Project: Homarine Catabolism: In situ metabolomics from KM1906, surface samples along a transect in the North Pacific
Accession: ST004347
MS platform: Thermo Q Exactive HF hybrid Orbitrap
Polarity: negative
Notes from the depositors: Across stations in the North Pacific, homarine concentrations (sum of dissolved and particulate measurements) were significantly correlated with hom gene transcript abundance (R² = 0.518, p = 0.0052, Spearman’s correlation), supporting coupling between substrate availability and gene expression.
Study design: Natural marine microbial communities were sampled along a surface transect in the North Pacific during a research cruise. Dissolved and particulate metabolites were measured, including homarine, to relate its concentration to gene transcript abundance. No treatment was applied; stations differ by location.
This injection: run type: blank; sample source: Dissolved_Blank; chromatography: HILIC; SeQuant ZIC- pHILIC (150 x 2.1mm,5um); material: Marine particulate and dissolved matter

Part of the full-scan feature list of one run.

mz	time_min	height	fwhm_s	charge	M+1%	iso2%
63.961	18.36	4.4e4	6	-	-	-
158.925	18.37	1.9e5	17	-	-	-
362.823	18.37	1.7e5	13	-	-	-
257.925	18.37	3.9e4	7	-	-	-
340.841	18.39	2.4e5	12	-	-	-
384.805	18.39	8.5e4	11	-	-	-
360.889	18.39	4.0e4	6	-	-	-
313.932	18.40	7.5e4	30	-	-	-
117.019	18.40	6.6e4	18	-	-	-
174.947	18.40	4.5e4	9	-	-	-
61.037	18.42	6.7e4	5	-	-	-
256.237	18.44	8.5e4	11	-	-	-
165.019	18.47	6.0e4	8	-	-	-
173.083	18.48	6.6e4	32	-	-	-
100.040	18.48	5.6e4	9	-	-	-
130.040	18.50	2.8e5	11	-	-	-
131.035	18.50	2.7e5	9	-	-	-
149.046	18.50	1.3e5	4	-	-	-
162.067	18.50	1.3e5	7	-	-	-
202.073	18.50	1.1e5	13	-	-	-
140.046	18.50	9.9e4	17	-	-	-
146.035	18.50	9.8e4	9	-	-	-
135.056	18.50	9.4e4	29	-	-	-
116.024	18.50	9.0e4	22	-	-	-
215.082	18.50	7.8e4	9	-	-	-
187.062	18.50	7.3e4	15	-	-	-
191.057	18.50	7.1e4	8	-	-	-
140.965	18.50	6.9e4	15	-	-	-
110.043	18.50	6.6e4	8	-	-	-
436.858	18.50	6.5e4	23	-	-	-
178.062	18.50	6.4e4	7	-	-	-
102.055	18.50	6.0e4	20	-	-	-
164.082	18.50	4.9e4	12	-	-	-
199.170	18.53	8.4e4	54	-	-	-
93.018	18.53	6.4e4	8	-	-	-
184.063	18.53	6.0e4	8	-	-	-
127.050	18.53	6.0e4	8	-	-	-
120.019	18.53	4.8e4	5	-	-	-
124.026	18.53	4.5e4	5	-	-	-
150.030	18.53	4.2e4	7	-	-	-
212.240	18.54	1.4e5	15	-	-	-
157.011	18.54	9.9e4	55	-	-	-
107.037	18.54	7.1e4	8	-	-	-
146.024	18.54	5.5e4	13	-	-	-
165.078	18.54	5.2e4	12	-	-	-
171.067	18.56	2.3e5	16	-	-	-
212.018	18.56	1.3e5	43	-	-	-
67.029	18.56	8.0e4	49	-	-	-
94.029	18.56	6.9e4	13	-	-	-
114.933	18.56	6.8e4	15	-	-	-
61.027	18.56	5.8e4	5	-	-	-
414.877	18.56	4.3e4	10	-	-	-
165.041	18.58	6.4e4	14	-	-	-
117.018	18.61	7.9e4	19	-	-	-
146.097	18.61	6.3e4	11	-	-	-
85.028	18.62	8.2e4	102	-	-	-
87.019	18.62	5.7e4	16	-	-	-
110.035	18.64	2.2e5	17	-	-	-
69.008	18.64	9.1e4	9	-	-	-
100.039	18.64	8.6e4	31	-	-	-
256.237	18.64	8.3e4	6	-	-	-
244.906	18.64	7.2e4	14	-	-	-
108.056	18.64	6.5e4	10	-	-	-
392.864	18.64	4.7e4	16	-	-	-
144.056	18.65	1.1e5	26	-	-	-
246.930	18.65	6.8e4	8	-	-	-
96.056	18.65	5.7e4	12	-	-	-
220.936	18.67	5.3e4	12	-	-	-
212.235	18.68	2.5e5	7	-	-	-
152.046	18.68	8.5e4	15	-	-	-
112.998	18.68	6.2e4	20	-	-	-
135.035	18.68	6.2e4	51	-	-	-
237.125	18.68	6.1e4	11	-	-	-
143.071	18.68	6.0e4	9	-	-	-
77.968	18.68	5.4e4	11	-	-	-
115.003	18.68	4.7e4	17	-	-	-
211.912	18.70	3.2e5	7	-	-	-
170.028	18.70	4.5e4	5	-	-	-
124.051	18.72	1.5e5	7	-	-	-
123.019	18.72	7.6e4	10	-	-	-
234.921	18.73	6.1e4	7	-	-	-
200.986	18.73	5.6e4	8	-	-	-
198.078	18.75	1.2e5	7	-	-	-
173.046	18.75	8.8e4	9	-	-	-
96.984	18.75	8.1e4	79	-	-	-
133.059	18.75	6.6e4	9	-	-	-
165.078	18.75	5.4e4	7	-	-	-
119.024	18.76	1.1e5	9	-	-	-
102.055	18.76	6.3e4	7	-	-	-
206.950	18.76	5.8e4	11	-	-	-
118.040	18.78	2.7e5	7	-	-	-
235.954	18.78	1.8e5	53	-	-	-
146.072	18.78	8.4e4	20	-	-	-
110.043	18.78	7.7e4	7	-	-	-
202.074	18.78	7.0e4	9	-	-	-
94.029	18.78	5.5e4	7	-	-	-
120.019	18.78	4.7e4	6	-	-	-
111.055	18.79	1.9e5	8	-	-	-
97.040	18.79	1.7e5	7	-	-	-
65.997	18.79	1.6e5	13	-	-	-
